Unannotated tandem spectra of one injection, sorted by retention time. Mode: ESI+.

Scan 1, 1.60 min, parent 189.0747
++++ [>50%]:
146.060 189.075
+++ [20-50%]:
118.065 144.081 145.086 147.062
++ [5-20%]:
91.054 125.982 159.076 172.005

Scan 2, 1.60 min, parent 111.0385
++++ [>50%]:
79.020 88.002 88.023 96.009 97.010 97.029 98.012 99.013 102.022 107.069

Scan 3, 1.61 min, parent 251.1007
++++ [>50%]:
136.070 137.073 180.101 183.116 199.061 215.183 217.094 233.211
+++ [20-50%]:
152.030 152.952

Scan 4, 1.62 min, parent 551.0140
++++ [>50%]:
422.762 460.974 509.988 523.934 526.986 527.969 530.001 537.000 539.505
+++ [20-50%]:
246.929

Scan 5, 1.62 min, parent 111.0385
++++ [>50%]:
79.017 82.021 87.091 88.021 91.028 100.012 100.026 109.023
+++ [20-50%]:
108.965

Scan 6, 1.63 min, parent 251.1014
++++ [>50%]:
251.099
+++ [20-50%]:
152.036
++ [5-20%]:
95.046 168.058 208.949 211.049 218.110 219.131 232.929 234.950

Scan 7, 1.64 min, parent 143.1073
++++ [>50%]:
143.110
+++ [20-50%]:
125.095
++ [5-20%]:
84.961 85.062 97.099 107.093 119.050 124.959 125.986 131.056

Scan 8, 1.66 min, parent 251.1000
++++ [>50%]:
251.101
++ [5-20%]:
85.027 106.086 123.040 137.076 165.096 193.044 200.047 217.026 241.131

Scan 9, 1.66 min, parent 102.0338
++++ [>50%]:
79.018 88.024
+++ [20-50%]:
100.034
++ [5-20%]:
83.013 84.958 85.938 89.017 91.028 97.027
+ [<5%]:
76.049

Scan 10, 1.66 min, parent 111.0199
++++ [>50%]:
79.018 88.020 89.019 90.004 96.005 97.008 97.027 100.014 101.016 109.020

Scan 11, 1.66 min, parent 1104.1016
++++ [>50%]:
183.100
++ [5-20%]:
181.080 183.139 184.105 470.997 501.155 603.481 743.784 823.529 944.001

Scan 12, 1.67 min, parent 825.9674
++++ [>50%]:
825.970
+++ [20-50%]:
232.917 582.934
++ [5-20%]:
167.939 247.896 265.891 299.940 669.093 694.936 696.950

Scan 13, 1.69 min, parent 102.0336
++++ [>50%]:
79.018 88.024
+++ [20-50%]:
95.034 97.028
++ [5-20%]:
80.016 84.960 91.027 97.049 100.032
+ [<5%]:
92.070

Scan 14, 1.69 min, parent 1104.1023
++++ [>50%]:
183.099
+++ [20-50%]:
184.101 747.393
++ [5-20%]:
136.056 181.084 326.132 436.969 542.862 563.012 802.983

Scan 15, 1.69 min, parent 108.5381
++++ [>50%]:
98.514
++ [5-20%]:
87.004

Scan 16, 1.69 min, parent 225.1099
++++ [>50%]:
114.093 141.965 143.958 143.989 160.982 165.038 179.040 184.983 209.151 225.113

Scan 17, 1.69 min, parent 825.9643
++++ [>50%]:
825.968
+++ [20-50%]:
236.946 243.026 469.922 514.452 523.602 638.305 644.111 695.942 822.040

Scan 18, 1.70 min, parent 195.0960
++++ [>50%]:
136.072 177.053 179.096
+++ [20-50%]:
117.057 133.092 152.052 170.965 175.025 178.944 188.072

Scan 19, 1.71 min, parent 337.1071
++++ [>50%]:
337.107
+++ [20-50%]:
188.080 224.045 243.060 293.116 295.123 307.072 311.109 312.244 320.214

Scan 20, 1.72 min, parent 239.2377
++++ [>50%]:
85.104 95.090 113.094 121.030 173.069 203.076
+++ [20-50%]:
109.107 195.068 197.083 221.118

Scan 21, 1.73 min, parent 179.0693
++++ [>50%]:
179.067
+++ [20-50%]:
105.037 115.105 132.024 137.075 138.948 141.962 147.051 150.007 155.959

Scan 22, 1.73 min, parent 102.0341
++++ [>50%]:
88.023
+++ [20-50%]:
79.019 97.027
++ [5-20%]:
79.001 84.937 84.956 91.026 96.925 100.028 100.114

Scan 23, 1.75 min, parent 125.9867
++++ [>50%]:
84.960 88.019 99.083 106.043 125.987
+++ [20-50%]:
107.085 108.978 109.098 124.040
++ [5-20%]:
112.895

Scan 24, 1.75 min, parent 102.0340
++++ [>50%]:
79.016 88.023
+++ [20-50%]:
91.026 97.028 100.032
++ [5-20%]:
78.992 84.962 89.022
+ [<5%]:
80.986 82.059

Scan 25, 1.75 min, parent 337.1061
++++ [>50%]:
120.010 125.097 158.154 159.009 243.107 245.156 247.054 251.904 310.176 328.977

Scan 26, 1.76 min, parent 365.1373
++++ [>50%]:
299.058 365.138
+++ [20-50%]:
95.055 140.137 168.037 219.007 219.098 229.063 229.084 318.933

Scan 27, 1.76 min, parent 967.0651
++++ [>50%]:
921.999
+++ [20-50%]:
321.930 453.946 515.965 529.507 563.470 565.951 681.661 923.021 944.068

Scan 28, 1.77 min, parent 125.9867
++++ [>50%]:
84.959 115.029
+++ [20-50%]:
80.993 85.066 99.005 102.970
++ [5-20%]:
102.947

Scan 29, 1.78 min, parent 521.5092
++++ [>50%]:
173.995 338.104 423.438 488.494 498.496 499.007 499.099 507.486
+++ [20-50%]:
258.921 427.082

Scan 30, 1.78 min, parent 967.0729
++++ [>50%]:
677.973 922.008 923.013
+++ [20-50%]:
384.969 546.103 613.096 702.098 722.199 726.554 756.758

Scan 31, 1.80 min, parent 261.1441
++++ [>50%]:
132.101 198.108 221.062 238.109 244.123 257.734 261.144
+++ [20-50%]:
130.053 192.075 235.099

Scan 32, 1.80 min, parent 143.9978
++++ [>50%]:
84.961 125.984 143.996
+++ [20-50%]:
85.062 97.098 108.084 120.060 122.022 125.093 137.007

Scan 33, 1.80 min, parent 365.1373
++++ [>50%]:
365.135
+++ [20-50%]:
156.074 188.076 195.085 225.036 282.994 287.073 309.196 310.071 329.068

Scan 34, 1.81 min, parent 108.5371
++++ [>50%]:
81.067 88.026 95.030 99.893

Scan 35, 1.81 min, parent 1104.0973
++++ [>50%]:
181.079 183.098
+++ [20-50%]:
645.910 943.986
++ [5-20%]:
165.089 180.105 184.100 535.864 747.904 959.146

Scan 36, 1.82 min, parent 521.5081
++++ [>50%]:
325.173 498.492
+++ [20-50%]:
199.061 235.967 237.041 337.119 354.982 499.003 501.017 507.498

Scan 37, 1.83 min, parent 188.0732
++++ [>50%]:
96.957 119.980 145.938 147.026 150.984 165.081 168.048 170.061 175.112 176.114

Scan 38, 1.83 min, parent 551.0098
++++ [>50%]:
527.989
+++ [20-50%]:
115.960 248.834 259.940 317.013 339.925 510.568 529.009 536.998 537.482

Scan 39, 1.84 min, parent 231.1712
++++ [>50%]:
231.172
+++ [20-50%]:
95.057 101.956 117.958 155.001 159.059 193.947 196.129 203.170 213.078

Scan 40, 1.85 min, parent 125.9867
++++ [>50%]:
84.961
+++ [20-50%]:
88.025
++ [5-20%]:
81.065 99.007 110.971

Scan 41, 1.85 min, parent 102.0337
++++ [>50%]:
79.018 88.023 97.029
++ [5-20%]:
75.011 84.963 88.060 91.026 93.058 100.030
+ [<5%]:
95.952

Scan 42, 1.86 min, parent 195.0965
++++ [>50%]:
135.055 152.952 154.964 164.079 172.983 177.122 183.083
+++ [20-50%]:
136.076 179.064

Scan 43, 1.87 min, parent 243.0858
++++ [>50%]:
243.083
+++ [20-50%]:
111.044 124.080 153.166 157.894 162.121 189.132 195.065 196.076 202.187

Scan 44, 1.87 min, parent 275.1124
++++ [>50%]:
275.109
+++ [20-50%]:
137.017 144.085 173.129 192.937 210.078 223.084 234.121 240.152 257.032

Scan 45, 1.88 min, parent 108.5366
++++ [>50%]:
86.005 87.006 96.009 98.018 99.089

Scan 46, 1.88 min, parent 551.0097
++++ [>50%]:
165.025 185.957 321.098 322.937 323.864 451.503 498.485 528.983 539.519 548.501

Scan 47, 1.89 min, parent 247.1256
++++ [>50%]:
247.127
+++ [20-50%]:
116.098 120.064 145.038 224.099 231.049
++ [5-20%]:
86.097 166.106 203.085 224.132

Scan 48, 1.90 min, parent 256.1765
++++ [>50%]:
133.086 239.148
+++ [20-50%]:
89.062 103.076 116.070 117.098 121.105 123.121 129.043 209.064

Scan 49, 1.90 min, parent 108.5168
++++ [>50%]:
97.512 98.514 99.015 99.509
+++ [20-50%]:
98.556 98.999

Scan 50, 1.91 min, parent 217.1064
++++ [>50%]:
112.081 130.087 153.131 157.083 172.128 174.996 176.934 195.129 212.146 217.107

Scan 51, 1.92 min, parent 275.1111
++++ [>50%]:
275.111
++ [5-20%]:
135.051 159.096 193.977 217.108 243.079 255.127 258.252 264.170 271.056

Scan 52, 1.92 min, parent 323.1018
++++ [>50%]:
277.093
+++ [20-50%]:
207.056 233.064 271.699 278.107
++ [5-20%]:
152.057 192.942 192.997 218.110 265.252

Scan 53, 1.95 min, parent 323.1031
++++ [>50%]:
277.094
+++ [20-50%]:
120.063 207.058 209.090 233.072 251.081 278.105 323.099
++ [5-20%]:
279.105 283.262

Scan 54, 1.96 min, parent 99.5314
++++ [>50%]:
79.017 88.012 88.029 89.004 97.011 97.031
+++ [20-50%]:
79.049 79.107 87.123 89.075

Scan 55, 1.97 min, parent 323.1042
++++ [>50%]:
277.095
+++ [20-50%]:
145.018 233.067 323.100
++ [5-20%]:
107.081 123.084 178.074 207.057 236.031 251.080

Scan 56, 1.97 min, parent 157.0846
++++ [>50%]:
157.084
++ [5-20%]:
112.089 113.022 115.968 116.977 124.026 129.057

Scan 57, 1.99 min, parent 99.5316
++++ [>50%]:
88.025 94.945 98.010

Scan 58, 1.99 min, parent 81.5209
++++ [>50%]:
79.018 79.847

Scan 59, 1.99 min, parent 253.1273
++++ [>50%]:
85.108 97.100 103.036 105.003 167.041 196.104 207.128 217.003 229.041 235.123

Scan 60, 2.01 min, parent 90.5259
++++ [>50%]:
88.023
+++ [20-50%]:
79.017
++ [5-20%]:
87.927

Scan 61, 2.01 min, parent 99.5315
++++ [>50%]:
83.995 88.022
+++ [20-50%]:
87.008 97.010

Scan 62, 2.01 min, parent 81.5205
++++ [>50%]:
75.223 79.017
+++ [20-50%]:
79.134 79.185 79.274

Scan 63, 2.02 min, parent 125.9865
++++ [>50%]:
84.079 84.961 85.031 99.085 115.029 118.006
+++ [20-50%]:
97.994 98.999 108.982 109.065

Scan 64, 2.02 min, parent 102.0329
++++ [>50%]:
79.017 88.024
+++ [20-50%]:
97.030
++ [5-20%]:
82.023 84.959 87.959 89.026 91.026 98.033 100.028

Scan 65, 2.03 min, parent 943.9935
++++ [>50%]:
943.994
+++ [20-50%]:
294.126 341.894 397.435 614.545 621.041 921.969
++ [5-20%]:
394.101 507.488 677.971

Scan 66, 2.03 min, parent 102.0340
++++ [>50%]:
79.019 88.024 97.027
+++ [20-50%]:
82.986 91.028 100.032
++ [5-20%]:
84.970

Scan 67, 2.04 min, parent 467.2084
++++ [>50%]:
467.211
+++ [20-50%]:
337.113
++ [5-20%]:
127.052 235.121 249.117 305.146 319.136 379.033 421.147 450.193

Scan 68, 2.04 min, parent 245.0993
++++ [>50%]:
159.034 198.126 201.116 204.013 205.035 221.140 245.100
+++ [20-50%]:
105.031 109.065 164.067

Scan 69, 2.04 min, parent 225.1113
++++ [>50%]:
225.110
+++ [20-50%]:
141.960
++ [5-20%]:
93.071 109.102 126.971 159.966 164.111 170.061 203.056 217.035

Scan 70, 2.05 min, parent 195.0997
++++ [>50%]:
107.048 118.025 131.985 138.067 143.038 146.031 149.094 167.066 167.089 172.977

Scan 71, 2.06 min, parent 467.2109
++++ [>50%]:
467.211
++ [5-20%]:
225.111 265.103 267.158 301.054 309.020 316.117 334.913 344.106 347.099

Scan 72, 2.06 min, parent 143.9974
++++ [>50%]:
84.956 97.031 122.018 125.096 132.042
+++ [20-50%]:
98.962 104.020 115.965 125.984 127.081

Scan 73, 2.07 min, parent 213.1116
++++ [>50%]:
118.933 125.986 135.085 158.928 167.016 170.113 192.997 195.097 203.090 205.041

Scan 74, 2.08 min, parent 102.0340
++++ [>50%]:
79.017 88.023 97.029
+++ [20-50%]:
100.029
++ [5-20%]:
77.873 82.020 84.966 91.027 93.897 98.032

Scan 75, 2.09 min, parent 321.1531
++++ [>50%]:
280.177 303.136 321.152
+++ [20-50%]:
107.085 123.046 220.098 247.076 277.085 303.188 304.142

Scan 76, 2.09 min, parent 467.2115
++++ [>50%]:
268.132 460.470 460.889 467.210
+++ [20-50%]:
178.088 267.129 268.096 283.148 449.281 458.116

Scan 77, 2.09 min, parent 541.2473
++++ [>50%]:
395.486 395.980 489.485 498.497 507.498 508.000 541.246
+++ [20-50%]:
495.052 507.421 515.920

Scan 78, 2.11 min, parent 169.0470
++++ [>50%]:
83.952 103.022 110.958 123.042 146.010 149.036 152.035 154.044 159.056 163.072

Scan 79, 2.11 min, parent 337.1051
++++ [>50%]:
245.013 335.171
+++ [20-50%]:
122.081 123.084 144.100 245.034 295.168 297.028 321.187 331.223

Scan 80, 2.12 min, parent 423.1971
++++ [>50%]:
223.095
+++ [20-50%]:
160.987 225.110 279.087 295.188 306.033 314.234 321.173 333.062 411.084

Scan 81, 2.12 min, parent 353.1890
++++ [>50%]:
166.066 353.187
+++ [20-50%]:
120.064 188.129
++ [5-20%]:
121.071 123.077 178.068 239.080 270.977 333.029

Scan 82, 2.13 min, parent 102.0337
++++ [>50%]:
79.017 88.023
+++ [20-50%]:
91.026 97.028
++ [5-20%]:
81.013 83.077 84.957 88.000 100.034 102.034

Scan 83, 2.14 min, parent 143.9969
++++ [>50%]:
141.048 143.996
+++ [20-50%]:
102.975 115.965 116.966 117.978 122.019 124.997 127.037 139.013

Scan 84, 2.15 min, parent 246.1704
++++ [>50%]:
246.171
+++ [20-50%]:
132.030 187.095
++ [5-20%]:
84.866 86.110 121.063 132.100 167.066 185.163 199.188

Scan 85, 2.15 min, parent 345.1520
++++ [>50%]:
345.154
++ [5-20%]:
116.068 187.091 212.085 216.095 248.094 270.166 306.089 336.171 339.837

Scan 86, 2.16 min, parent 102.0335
++++ [>50%]:
79.017 88.023
+++ [20-50%]:
97.027
++ [5-20%]:
89.026 90.943 91.026 92.074 100.036
+ [<5%]:
87.121 88.084

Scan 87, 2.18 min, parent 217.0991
++++ [>50%]:
144.080 217.101
+++ [20-50%]:
92.056 127.073 143.992 144.100 181.049 183.102 186.104 195.132

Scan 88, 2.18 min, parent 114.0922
++++ [>50%]:
114.092
++ [5-20%]:
79.017 94.046

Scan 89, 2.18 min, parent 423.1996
++++ [>50%]:
291.086
+++ [20-50%]:
123.043 139.041 207.073 223.094 225.116 293.983 398.098
++ [5-20%]:
178.064 366.976

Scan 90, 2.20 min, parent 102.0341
++++ [>50%]:
79.017 88.022
+++ [20-50%]:
97.028
++ [5-20%]:
81.915 82.021 84.959 85.914 87.961 100.035
+ [<5%]:
99.922

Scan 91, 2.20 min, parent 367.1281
++++ [>50%]:
321.123
+++ [20-50%]:
233.068 277.097 322.127
++ [5-20%]:
189.043 215.057 251.081 259.087 323.126 323.154

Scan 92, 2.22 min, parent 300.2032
++++ [>50%]:
283.175
++ [5-20%]:
89.062 133.086 177.113 178.118 195.129 284.180 285.179 300.202
+ [<5%]:
279.110

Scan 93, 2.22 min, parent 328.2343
++++ [>50%]:
280.171 283.180 326.174
+++ [20-50%]:
95.086 281.180 284.181 289.099 312.842 328.235
++ [5-20%]:
175.049

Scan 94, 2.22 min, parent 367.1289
++++ [>50%]:
321.124
+++ [20-50%]:
233.069 277.098 322.126 365.137
++ [5-20%]:
189.043 251.076 278.092 365.188 367.128

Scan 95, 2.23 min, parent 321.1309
++++ [>50%]:
319.137
+++ [20-50%]:
321.131
++ [5-20%]:
149.085 184.984 201.099 261.130 273.060 276.999 287.113 319.193

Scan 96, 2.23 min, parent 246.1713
++++ [>50%]:
246.169
+++ [20-50%]:
97.031 168.061 187.096 228.168 229.123
++ [5-20%]:
85.029 119.089 122.037 161.093

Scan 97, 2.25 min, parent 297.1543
++++ [>50%]:
89.059 103.039 257.249
+++ [20-50%]:
165.109 166.070 251.148 273.151 278.113 279.999 297.153

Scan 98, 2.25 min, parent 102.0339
++++ [>50%]:
79.018 88.023
+++ [20-50%]:
91.029 97.028
++ [5-20%]:
80.022 87.972 88.110 97.076 97.135 100.032

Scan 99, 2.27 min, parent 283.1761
++++ [>50%]:
89.062 133.086
+++ [20-50%]:
107.071 114.065 139.072 177.146 209.050 216.054 241.147 261.026

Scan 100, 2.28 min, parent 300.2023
++++ [>50%]:
137.057 283.182
+++ [20-50%]:
95.083 137.071 172.071 177.109 197.134 199.030 223.055 256.079

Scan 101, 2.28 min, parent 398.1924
++++ [>50%]:
398.190
++ [5-20%]:
95.061 119.090 127.043 179.064 198.065 290.182 293.209 352.184 368.862

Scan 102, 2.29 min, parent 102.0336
++++ [>50%]:
79.017 88.023
+++ [20-50%]:
84.961 91.026 97.030
++ [5-20%]:
84.081 89.023 90.019 92.049 100.035

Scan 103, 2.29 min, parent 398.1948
++++ [>50%]:
398.192
+++ [20-50%]:
285.053 344.140 352.189 354.203
++ [5-20%]:
121.039 171.083 203.065 210.004 396.244

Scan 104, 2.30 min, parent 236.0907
++++ [>50%]:
87.043 147.002 150.012 160.987 176.048 189.042 195.089 204.084 217.053 220.072

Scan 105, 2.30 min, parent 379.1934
++++ [>50%]:
379.193
++ [5-20%]:
139.053 148.100 167.120 226.052 233.029 295.031 324.151 332.173 353.035

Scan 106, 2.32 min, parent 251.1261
++++ [>50%]:
251.126
++ [5-20%]:
135.871 191.059 209.079 211.069 219.016 224.093 232.073 238.121 239.105

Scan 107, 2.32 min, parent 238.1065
++++ [>50%]:
238.104
+++ [20-50%]:
136.921 151.047 164.111 196.095 200.092 201.054 208.035 219.067 224.096

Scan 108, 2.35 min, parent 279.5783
++++ [>50%]:
181.096 185.077 213.008 214.049 222.989 223.064 235.011 259.064 268.075 270.094

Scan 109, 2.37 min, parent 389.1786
++++ [>50%]:
185.079 389.178
+++ [20-50%]:
149.022 169.090 170.991 212.051 227.085 313.089 347.140 359.119

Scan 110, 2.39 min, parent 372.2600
++++ [>50%]:
327.204 372.261
+++ [20-50%]:
133.087 328.198
++ [5-20%]:
129.061 183.084 201.116 297.209 335.117 356.153

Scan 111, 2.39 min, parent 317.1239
++++ [>50%]:
182.058 183.077 194.060 209.082 227.093 281.107
+++ [20-50%]:
132.028 197.085 263.087 268.076

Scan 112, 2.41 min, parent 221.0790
++++ [>50%]:
200.076 221.078
+++ [20-50%]:
123.057 161.088 183.005 190.064 206.037 208.984 209.151 211.078

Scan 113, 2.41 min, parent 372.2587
++++ [>50%]:
372.261
+++ [20-50%]:
163.088 181.037 189.124 238.109 250.066 257.102 271.046 327.206 356.172

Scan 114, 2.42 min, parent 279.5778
++++ [>50%]:
89.066 95.084 177.141 179.048 254.143 259.068 259.116 261.126 268.074
+++ [20-50%]:
147.047

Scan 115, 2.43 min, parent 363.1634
++++ [>50%]:
363.163
+++ [20-50%]:
305.161
++ [5-20%]:
165.059 183.102 209.084 251.119 253.962 268.122 344.185 361.135

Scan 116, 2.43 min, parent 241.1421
++++ [>50%]:
241.141
+++ [20-50%]:
97.106 110.984 166.057 183.081 209.047 221.062
++ [5-20%]:
85.031 99.079 197.005

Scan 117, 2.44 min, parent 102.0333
++++ [>50%]:
79.016 88.024
+++ [20-50%]:
84.962 97.031 100.037
++ [5-20%]:
79.088 88.058 88.109 90.028 91.036

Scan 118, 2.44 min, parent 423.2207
++++ [>50%]:
423.219
++ [5-20%]:
111.074 163.072 251.118 267.158 292.092 295.188 322.172 379.184 405.171

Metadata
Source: Homo sapiens
Acquired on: maXis
Study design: Molecular traces left on hands and phones were sampled from volunteers, repeated 4 months after a first collection. The study asks how stable personal skin and lifestyle chemistry is on hands and phones over time.
This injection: material: hand skin swab; extract: ethanol-water (1:1); method: maXis Impact, ESI positive; time: 4 months after first collection (Time2)
Data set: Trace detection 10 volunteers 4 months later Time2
